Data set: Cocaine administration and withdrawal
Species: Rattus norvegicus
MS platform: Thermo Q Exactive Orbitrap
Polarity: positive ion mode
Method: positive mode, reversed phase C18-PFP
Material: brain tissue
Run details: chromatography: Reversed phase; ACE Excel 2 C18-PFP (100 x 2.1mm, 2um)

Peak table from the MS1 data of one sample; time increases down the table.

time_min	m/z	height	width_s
3.81	910.6	3.3e4	3
3.81	933.0	3.0e4	5
3.81	889.7	8.2e4	2
3.81	899.8	6.5e4	2
3.81	893.6	5.6e4	3
3.81	871.5	5.2e4	3
3.81	606.4	4.6e4	5
3.81	912.6	3.2e4	3
3.82	879.0	8.4e4	3
3.82	896.7	8.1e4	2
3.82	873.8	5.4e4	4
3.82	436.4	3.7e4	3
3.82	859.2	3.5e4	5
3.82	374.1	3.2e4	3
3.83	193.2	4.8e4	3
3.83	876.7	3.4e4	4
3.83	801.4	3.2e4	2
3.84	341.0	1.2e5	3
3.84	872.4	7.6e4	3
3.84	460.4	4.5e4	2
3.84	657.3	3.7e4	2
3.84	780.3	3.5e4	4
3.84	526.5	3.4e4	2
3.84	755.7	3.1e4	3
3.84	858.7	1.0e5	3
3.84	228.0	9.2e4	3
3.84	929.9	6.9e4	2
3.84	211.1	5.6e4	3
3.84	864.8	4.8e4	4
3.84	450.4	4.7e4	2
3.84	315.1	4.2e4	5
3.84	862.9	3.6e4	4
3.84	230.1	3.6e4	4
3.85	714.9	7.3e4	3
3.85	351.2	6.2e4	2
3.85	316.2	4.9e4	2
3.85	744.2	4.2e4	2
3.85	469.7	4.1e4	2
3.85	872.8	3.9e4	2
3.85	910.2	3.8e4	3
3.86	779.6	1.2e5	2
3.86	96.0	1.2e5	5
3.86	317.3	7.0e4	2
3.86	857.2	7.0e4	4
3.86	628.5	6.2e4	3
3.86	340.4	3.2e4	6
3.86	125.2	3.2e4	84
3.86	928.4	3.1e4	2
3.86	206.1	1.4e5	2
3.86	857.6	7.5e4	3
3.86	333.2	6.0e4	3
3.86	355.3	3.9e4	2
3.86	496.1	3.6e4	4
3.87	189.1	6.1e4	3
3.87	548.4	3.4e4	3
3.88	482.4	7.5e4	2
3.88	725.2	7.0e4	2
3.88	716.7	5.2e4	2
3.88	374.4	4.6e4	3
3.88	722.1	3.7e4	2
3.88	554.8	3.3e4	2
3.88	157.2	3.3e4	7
3.88	375.4	3.0e4	3
3.89	601.6	6.4e4	2
3.89	628.3	6.2e4	3
3.89	629.2	4.7e4	4
3.89	927.4	3.5e4	4
3.89	936.2	3.4e4	3
3.89	403.2	3.3e4	3
3.89	300.3	1.5e5	3
3.89	625.0	1.3e5	2
3.89	303.2	1.2e5	2
3.89	334.2	1.1e5	3
3.89	324.2	1.0e5	3
3.89	480.8	8.1e4	2
3.89	402.1	6.6e4	3
3.89	619.9	6.3e4	2
3.89	472.3	6.2e4	2
3.89	401.1	6.1e4	3
3.89	325.3	6.0e4	3
3.89	849.9	5.7e4	2
3.89	620.9	5.6e4	1
3.89	635.7	5.4e4	1
3.89	410.1	5.2e4	3
3.89	404.1	4.8e4	2
3.89	650.5	4.7e4	3
3.89	656.2	4.4e4	3
3.89	386.2	4.0e4	2
3.89	299.3	3.9e4	3
3.89	387.2	3.5e4	3
3.89	414.2	3.5e4	3
3.89	134.2	3.4e4	4
3.89	491.8	3.4e4	2
3.89	925.7	3.2e4	6
3.90	850.2	1.3e5	2
3.90	352.1	9.2e4	3
3.90	634.7	5.2e4	2
3.90	724.9	5.2e4	2
3.90	412.2	4.2e4	2
3.90	391.1	4.1e4	2
3.90	849.0	3.8e4	2
3.90	931.6	3.8e4	3
3.90	624.0	3.5e4	2
3.90	861.4	3.5e4	2
3.90	267.1	3.3e4	4
3.90	567.3	3.1e4	3
3.90	250.2	3.1e4	4
3.91	197.2	9.1e4	3
3.91	335.2	4.3e4	4
3.91	980.9	3.7e4	2
3.91	497.0	3.3e4	3
3.91	672.4	3.2e4	6
3.92	173.1	1.4e5	4
3.92	190.1	7.0e4	3
3.92	504.4	5.4e4	3
3.92	408.0	3.9e4	4
3.93	502.9	1.0e5	2
3.93	455.4	7.9e4	2
3.93	222.1	6.6e4	3
3.93	494.3	4.2e4	2
3.93	147.1	1.0e5	8
3.93	968.7	3.8e4	4
3.93	833.5	3.5e4	3
3.94	972.6	1.4e5	3
3.94	810.8	1.1e5	2
3.94	846.2	7.9e4	3
3.94	224.1	5.8e4	3
3.94	848.0	5.5e4	3
3.94	832.8	4.8e4	3
3.94	969.8	4.6e4	3
3.94	985.0	3.7e4	3
3.95	977.1	7.4e4	3
3.95	895.2	7.3e4	3
3.95	964.0	7.0e4	4
3.95	146.2	6.2e4	23
3.95	983.5	5.3e4	3
3.95	857.6	4.7e4	3
3.95	838.5	4.3e4	3
3.95	274.2	4.2e4	3
3.95	873.5	4.1e4	3
3.95	819.2	3.9e4	3
3.95	907.9	3.8e4	2
3.95	813.0	3.8e4	3
3.95	806.2	3.4e4	3
3.96	294.2	1.1e5	2
3.96	212.1	1.0e5	3
3.96	904.2	6.2e4	5
3.96	975.6	5.9e4	5
3.96	789.5	5.9e4	3
3.96	844.9	5.0e4	3
3.96	839.5	4.7e4	4
3.96	967.9	3.3e4	3
3.96	824.7	3.2e4	3
3.96	818.1	3.1e4	2
3.96	929.1	3.1e4	6
3.96	276.0	3.1e4	3
3.96	293.0	8.6e4	2
3.96	964.9	8.5e4	3
3.96	969.5	7.3e4	4
3.96	795.1	7.3e4	3
3.96	974.2	6.8e4	3
3.96	976.3	6.4e4	3
3.96	902.2	4.8e4	3
3.96	887.5	4.7e4	3
3.96	849.9	4.5e4	3
3.96	932.8	4.1e4	5
3.96	797.3	3.9e4	5
3.96	891.3	3.9e4	4
3.96	898.3	3.6e4	3
3.96	191.2	3.6e4	6
3.96	749.8	3.3e4	2
3.96	794.5	3.1e4	2
3.97	904.8	1.1e5	4
3.97	525.0	9.9e4	2
3.97	906.6	4.2e4	3
3.97	895.9	3.8e4	3
3.97	516.4	3.2e4	2
3.97	469.1	3.2e4	4
3.97	807.7	3.1e4	3
3.98	836.3	1.1e5	4
3.98	905.2	9.8e4	3
3.98	887.0	7.7e4	2
3.98	903.1	5.1e4	3
3.98	813.7	4.8e4	2
3.98	821.1	4.8e4	3
3.98	900.5	4.6e4	4
3.98	318.2	3.9e4	3
3.98	897.7	3.9e4	5
3.98	823.4	3.9e4	2
3.98	535.8	3.7e4	2
3.98	942.4	3.3e4	4
3.98	899.7	3.1e4	4
3.98	842.1	8.3e4	1
3.98	305.2	5.1e4	3
3.98	892.5	4.4e4	2
3.98	843.4	4.4e4	4
3.98	854.4	4.2e4	3
3.98	939.1	3.8e4	5
3.98	857.1	3.7e4	4
3.98	853.4	3.6e4	3
